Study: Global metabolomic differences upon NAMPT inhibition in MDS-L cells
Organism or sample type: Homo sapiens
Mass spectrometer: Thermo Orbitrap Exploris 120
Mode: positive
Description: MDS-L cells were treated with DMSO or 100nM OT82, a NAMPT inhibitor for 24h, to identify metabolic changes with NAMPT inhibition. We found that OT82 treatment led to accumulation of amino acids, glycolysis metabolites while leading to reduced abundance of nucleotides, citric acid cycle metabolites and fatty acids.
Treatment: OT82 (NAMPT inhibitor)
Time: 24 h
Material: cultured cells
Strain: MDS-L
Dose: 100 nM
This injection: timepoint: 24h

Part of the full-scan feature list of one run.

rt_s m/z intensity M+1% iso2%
38 164.008 1.9e5 - -
38 147.162 1.6e5 - -
38 89.107 1.1e5 - -
39 296.025 3.3e5 - -
39 156.077 1.1e5 - -
39 235.057 4.8e5 - -
39 150.932 3.6e5 - -
39 274.043 2.9e5 - -
39 524.708 4.9e5 - -
39 468.746 4.3e5 - -
39 526.705 3.6e5 - -
39 640.625 3.5e5 - -
39 522.711 3.4e5 - -
39 72.081 2.4e5 - -
39 580.671 2.0e5 - -
39 360.788 1.9e5 - -
39 718.620 1.5e5 - -
39 306.823 1.5e5 - -
39 396.744 4.8e5 - -
39 516.656 4.2e5 - -
39 674.557 4.1e5 - -
39 328.802 4.0e5 - -
39 574.614 3.8e5 - -
39 642.622 3.6e5 - -
39 676.554 3.5e5 - -
39 572.617 3.3e5 - -
39 554.646 3.1e5 - -
39 734.513 3.0e5 - -
39 732.516 2.9e5 - -
39 285.996 2.8e5 - -
40 112.896 4.5e5 - -
40 212.839 4.4e5 - -
40 142.901 4.0e5 - -
40 98.920 2.3e5 - -
40 222.029 2.3e5 - -
40 114.893 1.6e5 - -
40 710.520 1.3e5 - -
40 624.541 5.0e5 - -
40 590.609 4.7e5 - -
40 588.612 4.6e5 - -
40 648.568 4.6e5 - -
40 786.437 4.6e5 - -
40 416.733 4.5e5 - -
40 502.632 4.2e5 - -
40 748.510 4.1e5 - -
40 378.729 4.1e5 - -
40 778.448 4.1e5 - -
40 602.576 4.0e5 - -
40 798.417 4.0e5 - -
40 682.499 3.9e5 - -
40 706.526 3.9e5 - -
40 214.836 3.9e5 - -
40 628.599 3.9e5 - -
40 169.058 3.9e5 - -
40 620.547 3.8e5 - -
40 800.414 3.8e5 - -
40 680.502 3.7e5 - -
40 528.656 3.7e5 - -
40 646.570 3.6e5 - -
40 726.481 3.5e5 - -
40 402.756 3.3e5 - -
40 842.446 3.3e5 - -
40 796.420 3.2e5 - -
40 720.489 3.2e5 - -
40 378.777 3.2e5 - -
40 626.538 3.1e5 - -
40 694.546 3.0e5 - -
40 510.621 2.9e5 - -
40 534.647 2.9e5 - -
40 358.774 2.9e5 - -
40 686.558 2.8e5 - -
40 592.606 2.8e5 - -
40 708.523 2.8e5 - -
40 846.440 2.8e5 - -
40 452.662 2.5e5 - -
40 684.497 2.5e5 - -
40 704.529 2.5e5 - -
40 568.579 2.5e5 - -
40 738.461 2.5e5 - -
40 476.689 2.3e5 - -
40 746.514 2.3e5 - -
40 866.426 2.3e5 - -
40 864.429 2.1e5 - -
40 320.771 2.1e5 - -
40 764.484 2.0e5 - -
40 868.422 2.0e5 - -
40 766.482 2.0e5 - -
40 300.816 1.9e5 - -
40 614.635 1.8e5 - -
40 262.859 1.8e5 - -
40 586.615 1.8e5 - -
40 858.420 1.8e5 - -
40 406.683 1.7e5 - -
40 542.700 1.7e5 - -
40 644.573 1.6e5 - -
40 496.644 1.6e5 - -
40 924.385 1.6e5 - -
40 784.488 1.5e5 - -
40 848.436 1.5e5 - -
40 718.573 1.4e5 - -
